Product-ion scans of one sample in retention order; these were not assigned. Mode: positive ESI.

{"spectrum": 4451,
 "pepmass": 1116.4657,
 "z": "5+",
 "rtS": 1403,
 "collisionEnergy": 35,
 "peakList": [[1081.8064,23],[1082.6448,32],[1086.5248,14],[1092.8256,19],[1097.4293,11],[1098.3514,15],[1103.3071,11],[1272.7675,9],[1280.0902,21],[1280.9805,14],[1317.7312,12],[1321.7018,11],[1323.7427,9],[1324.8638,21],[1325.8182,14],[1327.0929,10],[1328.3651,13],[1329.1024,27],[1329.9381,14],[1331.5492,18],[1332.6154,21],[1333.5215,14],[1334.1382,9],[1337.7096,10],[1349.0062,20],[1349.8580,12],[1353.6183,100],[1354.6278,26],[1357.8469,45],[1361.9716,16],[1365.2041,16],[1366.0569,43],[1366.9934,16],[1369.8314,44],[1370.7953,13],[1372.6908,14]]}

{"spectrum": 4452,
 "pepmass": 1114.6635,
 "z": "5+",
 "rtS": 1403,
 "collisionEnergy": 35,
 "peakList": [[1077.8582,25],[1081.1115,99],[1091.6476,27],[1095.0288,42],[1096.4872,25],[1097.2466,27],[1271.8356,23],[1274.1084,27],[1278.9844,65],[1291.0864,31],[1312.6445,28],[1316.9170,29],[1320.9000,29],[1324.3832,35],[1326.8553,29],[1327.8424,89],[1330.7980,63],[1331.7925,61],[1334.1500,32],[1335.9535,37],[1343.0884,24],[1344.1024,37],[1348.5477,37],[1351.6271,44],[1352.3386,100],[1352.9492,85],[1355.4022,24],[1356.3738,24],[1357.1425,34],[1360.2797,31],[1361.4366,36],[1364.5670,44],[1365.2656,56],[1368.0447,32],[1368.7775,29],[1371.3890,39]]}

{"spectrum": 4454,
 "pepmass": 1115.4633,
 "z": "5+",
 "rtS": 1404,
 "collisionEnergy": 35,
 "peakList": [[1080.9663,37],[1082.2231,63],[1092.3391,31],[1095.7316,25],[1100.5391,22],[1279.4309,40],[1280.7034,33],[1312.5149,22],[1321.2025,38],[1323.8558,22],[1327.9563,26],[1328.9331,25],[1330.9817,44],[1332.0677,52],[1333.0831,33],[1333.8676,26],[1336.3046,29],[1348.0743,38],[1349.1102,33],[1352.5138,100],[1353.4407,93],[1354.1683,79],[1354.9065,27],[1356.6580,22],[1357.4397,45],[1358.0637,23],[1358.8981,22],[1360.2343,21],[1362.1495,23],[1364.1738,23],[1365.2223,56],[1365.8359,37],[1366.6603,48],[1368.9755,66],[1370.1522,47],[1372.1180,24]]}

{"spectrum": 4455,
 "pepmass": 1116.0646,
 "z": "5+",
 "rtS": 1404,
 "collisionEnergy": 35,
 "peakList": [[1081.4368,12],[1082.2118,19],[1086.3353,8],[1089.4343,9],[1090.3091,7],[1092.5183,7],[1098.0388,13],[1100.9124,9],[1279.4973,11],[1280.5137,9],[1309.7483,7],[1313.7163,7],[1321.4613,8],[1324.3582,7],[1325.1100,8],[1328.1903,13],[1328.9905,17],[1331.6461,22],[1332.7476,21],[1334.8698,6],[1336.7981,8],[1339.9570,8],[1343.9396,6],[1347.0227,7],[1348.7118,17],[1349.6158,7],[1353.2935,100],[1356.8710,10],[1357.8573,18],[1361.7140,14],[1365.1029,7],[1365.9032,35],[1367.0167,10],[1368.9873,18],[1369.7604,25],[1372.0848,7]]}

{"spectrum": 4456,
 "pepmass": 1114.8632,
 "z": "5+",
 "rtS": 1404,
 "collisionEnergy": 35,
 "peakList": [[1077.3833,21],[1081.2019,46],[1082.4019,20],[1085.9877,30],[1093.5912,19],[1095.2510,19],[1097.2307,32],[1099.9949,17],[1278.6519,21],[1279.3290,19],[1291.3455,15],[1303.0925,18],[1320.7540,19],[1324.4424,22],[1326.5905,22],[1327.7101,45],[1330.2955,23],[1331.1039,39],[1331.9872,45],[1335.3959,18],[1336.4088,19],[1343.6442,23],[1347.5499,17],[1348.4463,31],[1349.7463,15],[1352.2726,100],[1352.9767,55],[1356.1865,26],[1356.9270,68],[1360.3773,18],[1361.8724,16],[1364.4955,50],[1365.3204,57],[1368.0433,38],[1368.8944,49],[1371.5927,28]]}

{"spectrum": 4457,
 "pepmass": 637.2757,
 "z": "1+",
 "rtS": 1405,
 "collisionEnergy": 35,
 "peakList": [[482.3167,4],[500.2108,5],[591.3987,4],[617.2936,8],[618.3752,16],[619.2761,100]]}

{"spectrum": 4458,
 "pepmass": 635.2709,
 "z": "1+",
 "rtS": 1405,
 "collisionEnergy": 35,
 "peakList": [[480.2455,5],[498.1309,5],[589.3542,4],[617.2257,100]]}

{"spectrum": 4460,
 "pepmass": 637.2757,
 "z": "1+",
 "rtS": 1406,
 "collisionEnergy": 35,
 "peakList": [[480.2729,4],[482.2498,4],[498.1909,6],[500.2272,6],[617.2305,100],[618.3801,47],[619.3004,86],[620.2249,29]]}

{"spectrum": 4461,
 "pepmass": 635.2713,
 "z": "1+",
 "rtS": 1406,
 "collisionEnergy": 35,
 "peakList": [[480.1904,5],[498.2230,5],[589.3106,4],[617.2275,100]]}

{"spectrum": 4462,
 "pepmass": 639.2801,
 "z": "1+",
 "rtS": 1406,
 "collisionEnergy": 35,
 "peakList": [[484.2704,5],[502.2570,7],[593.3787,4],[619.2810,11],[620.7602,41],[621.3688,100]]}

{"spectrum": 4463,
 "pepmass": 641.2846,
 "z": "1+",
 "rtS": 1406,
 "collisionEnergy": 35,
 "peakList": [[486.2675,4],[504.3107,5],[595.4080,4],[621.3356,14],[622.4409,27],[623.2889,100]]}

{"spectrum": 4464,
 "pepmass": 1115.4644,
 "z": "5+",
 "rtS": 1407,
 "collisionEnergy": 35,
 "peakList": [[1081.2675,53],[1082.1680,30],[1086.2047,16],[1089.9492,17],[1092.0972,23],[1095.4633,27],[1096.8113,22],[1097.6818,22],[1102.3306,19],[1278.9126,23],[1279.8188,28],[1299.3428,20],[1321.2006,19],[1323.8221,22],[1327.5010,32],[1328.5548,34],[1329.7472,16],[1330.7533,37],[1331.9824,38],[1332.9760,29],[1344.3989,18],[1346.5454,19],[1348.4169,41],[1351.8011,28],[1352.5544,72],[1353.3250,100],[1354.4430,17],[1356.4124,22],[1357.2147,30],[1361.3523,18],[1364.5018,30],[1365.4700,58],[1368.2352,28],[1368.9214,58],[1369.6188,22],[1371.7153,28]]}

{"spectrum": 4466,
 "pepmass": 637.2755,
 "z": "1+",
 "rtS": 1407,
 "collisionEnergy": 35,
 "peakList": [[480.2590,4],[498.1614,6],[500.2568,5],[617.2487,100],[618.2462,40],[619.2471,96],[620.3482,32]]}

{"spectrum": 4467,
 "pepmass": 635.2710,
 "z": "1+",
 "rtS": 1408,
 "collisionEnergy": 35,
 "peakList": [[480.2994,4],[498.2490,5],[589.3124,4],[617.2432,100]]}

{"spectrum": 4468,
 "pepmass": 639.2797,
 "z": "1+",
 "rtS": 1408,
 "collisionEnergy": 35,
 "peakList": [[502.2454,6],[619.2545,10],[620.4128,18],[621.2835,100]]}

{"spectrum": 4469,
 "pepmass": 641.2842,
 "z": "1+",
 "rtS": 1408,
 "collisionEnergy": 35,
 "peakList": [[504.2490,6],[621.3149,14],[622.4198,25],[623.3268,100]]}

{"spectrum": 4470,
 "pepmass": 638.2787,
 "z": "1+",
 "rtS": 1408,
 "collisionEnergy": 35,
 "peakList": [[500.2527,4],[501.2150,5],[592.4106,5],[617.3886,5],[618.4628,11],[619.3647,57],[620.2806,100]]}

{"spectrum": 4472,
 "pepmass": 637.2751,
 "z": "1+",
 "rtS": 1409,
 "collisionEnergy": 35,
 "peakList": [[498.1747,5],[617.2739,100],[618.3675,49],[619.2979,87],[620.3173,31]]}

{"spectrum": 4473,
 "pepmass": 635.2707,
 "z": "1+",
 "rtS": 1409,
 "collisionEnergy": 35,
 "peakList": [[480.2499,5],[498.1895,5],[617.2641,100]]}

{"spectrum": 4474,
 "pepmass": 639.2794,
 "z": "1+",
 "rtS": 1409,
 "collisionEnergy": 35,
 "peakList": [[484.2061,5],[502.2289,6],[593.4223,5],[619.2801,11],[620.5493,28],[621.2966,100]]}

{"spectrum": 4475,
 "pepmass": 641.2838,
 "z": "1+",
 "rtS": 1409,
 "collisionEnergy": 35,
 "peakList": [[504.2925,6],[621.3210,13],[622.4550,27],[623.3263,100]]}

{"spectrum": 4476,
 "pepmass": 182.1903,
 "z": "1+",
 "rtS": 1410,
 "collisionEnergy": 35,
 "peakList": [[83.0364,8],[100.0452,100]]}

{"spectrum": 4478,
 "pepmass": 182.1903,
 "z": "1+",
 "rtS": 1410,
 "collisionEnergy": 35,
 "peakList": [[83.0452,9],[100.0647,100]]}

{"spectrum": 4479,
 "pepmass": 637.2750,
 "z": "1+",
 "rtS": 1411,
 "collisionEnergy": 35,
 "peakList": [[482.2491,4],[500.2462,5],[617.3118,6],[619.1599,100]]}

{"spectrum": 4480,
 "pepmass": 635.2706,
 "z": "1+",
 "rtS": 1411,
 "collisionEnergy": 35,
 "peakList": [[480.2369,5],[498.1847,5],[589.2725,5],[617.2383,100]]}

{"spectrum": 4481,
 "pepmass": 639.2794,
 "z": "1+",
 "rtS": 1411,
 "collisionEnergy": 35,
 "peakList": [[502.3761,5],[619.3478,9],[621.1521,100]]}

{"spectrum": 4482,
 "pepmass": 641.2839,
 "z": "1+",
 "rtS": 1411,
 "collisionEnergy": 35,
 "peakList": [[504.1667,6],[621.2812,12],[623.2067,100]]}

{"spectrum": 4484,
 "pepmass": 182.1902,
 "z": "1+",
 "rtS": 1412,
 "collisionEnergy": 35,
 "peakList": [[83.0640,9],[100.0399,100],[101.1225,11]]}

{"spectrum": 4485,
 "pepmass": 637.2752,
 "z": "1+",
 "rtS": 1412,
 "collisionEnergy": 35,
 "peakList": [[482.2697,4],[500.0773,6],[617.4126,10],[618.3982,22],[619.2596,100]]}

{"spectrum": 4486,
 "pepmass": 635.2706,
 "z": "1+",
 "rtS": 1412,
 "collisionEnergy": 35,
 "peakList": [[480.2698,4],[498.1483,5],[589.3039,5],[617.2264,100]]}

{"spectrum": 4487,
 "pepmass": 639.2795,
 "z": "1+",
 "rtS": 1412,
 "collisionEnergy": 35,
 "peakList": [[502.2026,6],[619.3042,9],[621.1235,100]]}

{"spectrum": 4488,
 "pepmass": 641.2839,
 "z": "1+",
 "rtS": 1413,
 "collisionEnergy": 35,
 "peakList": [[486.3962,5],[504.2083,8],[621.2873,15],[622.4662,25],[623.3121,100]]}

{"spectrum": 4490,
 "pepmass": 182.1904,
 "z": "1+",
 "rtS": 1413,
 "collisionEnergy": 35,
 "peakList": [[83.0316,8],[100.0228,100],[101.0389,12]]}

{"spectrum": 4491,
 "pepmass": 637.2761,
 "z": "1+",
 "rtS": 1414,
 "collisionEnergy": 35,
 "peakList": [[482.2235,5],[500.3845,5],[591.3630,6],[617.2560,9],[618.4577,20],[619.2599,100]]}

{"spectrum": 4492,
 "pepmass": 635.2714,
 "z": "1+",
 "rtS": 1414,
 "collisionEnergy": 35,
 "peakList": [[480.2911,4],[498.1241,5],[589.2416,6],[617.2374,100]]}

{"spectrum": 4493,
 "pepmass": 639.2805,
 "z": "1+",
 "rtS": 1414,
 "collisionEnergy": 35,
 "peakList": [[484.2598,4],[502.2153,7],[593.3881,6],[611.3385,5],[619.2579,13],[620.4468,32],[621.2929,100]]}

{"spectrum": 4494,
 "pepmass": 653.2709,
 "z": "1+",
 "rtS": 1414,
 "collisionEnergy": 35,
 "peakList": [[607.2643,7],[635.0959,100]]}

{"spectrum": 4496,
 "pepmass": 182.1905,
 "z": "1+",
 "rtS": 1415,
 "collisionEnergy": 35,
 "peakList": [[83.0664,8],[100.0206,100]]}

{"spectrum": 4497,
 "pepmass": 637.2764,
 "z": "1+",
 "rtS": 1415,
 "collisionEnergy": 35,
 "peakList": [[482.2817,4],[500.1531,6],[591.3068,9],[609.3091,7],[617.2564,8],[618.4248,28],[619.2914,100]]}

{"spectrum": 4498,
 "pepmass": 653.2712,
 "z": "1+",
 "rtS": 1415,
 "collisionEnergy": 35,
 "peakList": [[607.2424,7],[635.1532,100]]}

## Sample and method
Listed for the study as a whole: Physcomitrium patens, blank sample
Mass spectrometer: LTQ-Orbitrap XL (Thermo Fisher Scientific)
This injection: treatment: 18O treatment; strain: Gransden; organism: Physcomitrium patens; tissue: gametophore
Dataset: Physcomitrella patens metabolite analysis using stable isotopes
